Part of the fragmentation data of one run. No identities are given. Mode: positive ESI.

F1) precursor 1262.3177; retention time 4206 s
strong (>30%): 638.5511 1203.1329 1245.1106 1245.9841 1248.7084
medium (5-30%): 355.1603 429.2059 636.4177 639.6925 652.6087 659.6852 701.5351 1107.0990 1117.0359 1132.0835 1175.1127 1191.2734 1202.3591 1204.0414 1205.2939 1205.9952 1216.5619 1218.9175 1220.5134 1221.4706 1227.9939 1232.7303 1255.0078

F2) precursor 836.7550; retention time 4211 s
strong (>30%): 535.5892 536.5871 537.5588 549.5878 550.6002 551.5765 562.6031 563.6049 564.6042 565.5807 577.6002 579.5938 590.6257 591.5967 819.7469
medium (5-30%): 522.5641 523.5563 538.5547 539.5953 548.5721 561.5933 575.5848 576.5856 578.6124 589.6161 605.6327
weak (<5%): 777.6521 801.8338

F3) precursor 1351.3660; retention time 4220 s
strong (>30%): 149.0447 221.0840 225.0426 239.0944 266.9981 281.0507 285.0095 299.0608 341.0171 355.0694 359.0270
medium (5-30%): 147.0654 167.0560 207.0319 222.0852 226.0432 282.0519 283.0486 300.0620 342.0170 343.0131 344.9739 356.0706 357.0681 360.0290 400.9838 415.0339 416.0375

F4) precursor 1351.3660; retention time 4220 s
strong (>30%): 149.0446 221.0840 225.0423 281.0503 285.0091 299.0607 341.0172 355.0689 359.0270
medium (5-30%): 147.0653 207.0316 209.0123 222.0837 226.0425 239.0944 266.9983 282.0518 300.0637 326.9633 342.0177 344.9741 356.0703 360.0274 400.9835 401.9831 415.0369 416.0384 429.0868

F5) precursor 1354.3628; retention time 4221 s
strong (>30%): 147.0654 149.0447 221.0841 222.0842 225.0425 239.0950 281.0505 282.0506 285.0086 299.0609 341.0172 342.0179 343.0154 355.0694 356.0699 357.0655 359.0280
medium (5-30%): 150.0435 207.0319 223.0804 226.0422 227.0385 266.9984 267.9993 283.0484 300.0599 360.0283 415.0361

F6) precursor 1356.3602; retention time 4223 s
strong (>30%): 327.0580 341.0134 343.0058 355.0612 356.0559 357.0587 358.0615 359.0611 429.1223 430.0975 431.0992 432.0841 433.1352 505.0580
medium (5-30%): 281.0968 282.1120 283.0048 325.0183 327.9490 329.0534 341.9664 344.0727 503.0170 504.1619 506.1688 507.1459 579.1548 1323.1791

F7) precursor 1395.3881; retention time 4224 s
strong (>30%): 834.9863 849.5297 855.0311 913.0116 1113.0034 1149.2292 1249.2585 1307.1191 1332.6692 1337.6891 1340.8933 1350.5624 1359.4216 1380.5974
medium (5-30%): 799.7030 970.8374 1176.3717 1302.4014 1335.3704 1338.6517 1351.5502 1365.4238 1378.4624 1381.5807 1387.0693

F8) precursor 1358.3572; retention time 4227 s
strong (>30%): 94.9082 95.9675 149.0443 221.0832 222.0857 223.0764 225.0419 227.0404 231.8515 264.8225 283.0455 301.0623 343.0198 344.0160 359.0281 359.7753 398.2341 398.2709 488.7160 561.0131 572.6169 605.9085 638.5818 688.3140 770.0371 984.2787 1287.9512

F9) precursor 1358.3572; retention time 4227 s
strong (>30%): 342.0679 343.1287 355.0899 356.0907 357.0951 358.1324 359.0690 429.2639 430.1971 431.1254 432.1272 433.1555 505.1522 506.2151 507.1943
medium (5-30%): 281.0931 281.9997 283.0147 327.0456 328.0973 328.9916 341.1455 344.1268 345.1221 360.0563 434.1956 435.2427 504.1640

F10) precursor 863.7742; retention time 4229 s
strong (>30%): 94.0183 95.0853 130.0436 235.7635 287.2349 302.3545 313.2758 413.3853 460.9584 662.8822 673.4225 732.6211 807.6703

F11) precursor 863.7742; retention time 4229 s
strong (>30%): 313.3486 533.5091 551.5894 564.7200 566.6085 569.5579 577.5991 578.6589 589.6774 590.5981 606.6650 607.5550 845.8436 846.9014
medium (5-30%): 552.7053 553.5720 554.6927 563.6354 565.6042 588.6888 591.6777 592.6034 604.6760 605.7208 803.6818 804.6630 807.8490 829.0105

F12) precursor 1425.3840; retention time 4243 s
strong (>30%): 149.0445 207.0321 221.0840 225.0424 281.0505 285.0090 299.0609 341.0171 355.0691 359.0279
medium (5-30%): 147.0654 209.0118 222.0838 226.0421 239.0944 266.9986 282.0512 283.0477 300.0606 326.9637 342.0179 344.9753 356.0698 357.0656 360.0290 400.9843 415.0373 429.0899

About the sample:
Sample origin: Homo sapiens
Mass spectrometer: LTQ Orbitrap Velos
Material: Calu-3 2B4 cells
Treatment: mock infection
Method: lipidomics, positive mode
Time: 24 hours
Data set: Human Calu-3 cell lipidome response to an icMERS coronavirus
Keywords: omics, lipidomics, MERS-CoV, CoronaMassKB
